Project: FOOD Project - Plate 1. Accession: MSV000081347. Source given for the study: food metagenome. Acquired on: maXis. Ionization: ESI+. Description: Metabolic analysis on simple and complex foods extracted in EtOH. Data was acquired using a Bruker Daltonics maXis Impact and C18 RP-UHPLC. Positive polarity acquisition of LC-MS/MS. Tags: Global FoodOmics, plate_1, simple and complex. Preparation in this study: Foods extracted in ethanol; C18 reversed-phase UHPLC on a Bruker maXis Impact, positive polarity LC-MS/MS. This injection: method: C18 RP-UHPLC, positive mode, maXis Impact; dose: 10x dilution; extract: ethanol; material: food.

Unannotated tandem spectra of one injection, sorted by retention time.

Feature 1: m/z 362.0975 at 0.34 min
127.039:6 185.042:26 203.053:100

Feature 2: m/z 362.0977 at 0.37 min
85.030:4 127.039:6 145.050:4 185.042:29 203.053:100

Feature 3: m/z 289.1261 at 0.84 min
109.026:6 110.069:4 126.092:9 127.039:4 135.066:4 137.083:4 138.064:20 149.013:12 163.060:5 167.021:6 181.072:100 182.075:8 237.029:10 255.040:18 256.039:4 259.059:10 273.050:44 274.052:6 287.057:6 287.112:6 289.124:72

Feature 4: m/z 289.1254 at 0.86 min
86.097:4 109.025:4 123.046:4 126.090:6 127.038:8 135.068:6 137.083:6 138.066:22 139.069:5 149.014:9 163.060:6 167.020:6 181.072:100 182.074:11 212.038:4 219.019:6 230.044:4 237.028:13 255.042:29 259.060:9 261.057:6 273.051:50 274.043:5 277.046:3 287.057:3 287.114:4 289.125:86

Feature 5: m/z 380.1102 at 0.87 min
110.072:3 138.066:17 181.072:100 182.073:9 203.054:38 219.018:4 221.064:11 237.029:8 255.041:18 273.050:53 274.054:4

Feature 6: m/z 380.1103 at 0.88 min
138.065:12 163.062:3 181.072:100 182.075:10 203.054:41 221.063:10 237.029:10 255.039:20 273.050:50 274.055:5 374.087:3

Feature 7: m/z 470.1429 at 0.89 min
138.066:7 181.072:100 182.074:9 237.029:4 255.040:9 273.050:32 289.126:6 399.084:6 417.094:39 418.097:8 435.104:5

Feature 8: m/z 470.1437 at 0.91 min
138.066:7 181.072:100 182.074:10 237.030:5 255.039:10 273.050:29 399.084:6 417.093:40 418.097:8 435.106:5

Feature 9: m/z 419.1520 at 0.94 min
138.064:2 181.071:4 223.056:1 237.037:1 237.118:2 239.100:1 271.011:1 273.049:2 287.107:3 297.030:1 403.105:2 417.099:2 419.152:100

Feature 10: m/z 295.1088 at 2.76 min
91.055:12 97.103:7 130.085:6 131.050:5 136.075:11 146.063:6 147.090:12 158.059:5 175.086:40 186.092:13 203.078:5 203.120:20 204.118:4 231.112:100 232.114:14

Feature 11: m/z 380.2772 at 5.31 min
115.054:5 119.085:3 147.080:8 175.076:28 176.078:6 207.101:100 208.105:12 322.103:3

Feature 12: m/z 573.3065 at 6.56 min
146.984:5 155.011:13 173.021:7 184.075:7 261.043:5 313.272:100 314.280:19 459.245:5 518.323:7

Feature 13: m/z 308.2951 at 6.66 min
86.095:3 98.061:6 104.109:4 131.001:3 137.061:4 154.945:2 184.075:7 190.962:3 216.980:2 228.976:2 308.295:100

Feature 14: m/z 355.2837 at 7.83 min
317.183:11 335.187:18 355.281:100

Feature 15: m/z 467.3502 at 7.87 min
98.983:4 155.011:7 183.043:7 339.291:11 340.293:4 467.351:100

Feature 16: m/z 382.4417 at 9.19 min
382.441:100

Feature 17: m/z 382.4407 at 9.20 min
80.946:5 382.442:100

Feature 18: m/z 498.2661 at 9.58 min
95.085:4 153.022:4 174.991:4 189.007:11 225.038:4 337.165:3 494.569:9 495.493:5 495.569:100 496.573:35

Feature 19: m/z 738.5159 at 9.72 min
121.102:5 135.119:6 184.075:4 304.263:14 305.267:4 306.280:7 337.279:6 597.413:8 597.490:100 598.491:55 599.491:10 735.498:6 736.527:16

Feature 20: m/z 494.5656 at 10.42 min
187.038:10 494.566:100

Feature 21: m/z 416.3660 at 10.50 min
122.072:4 150.067:19 151.075:100 152.080:15 177.091:3 191.107:19 192.111:4 416.365:23

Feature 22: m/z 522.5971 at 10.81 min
520.584:12 522.597:100

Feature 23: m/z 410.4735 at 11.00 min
410.412:5 410.472:100

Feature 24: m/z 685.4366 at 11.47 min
552.331:2 685.437:100

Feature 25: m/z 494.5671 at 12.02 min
90.978:7 129.987:5 135.006:7 158.964:11 494.566:100
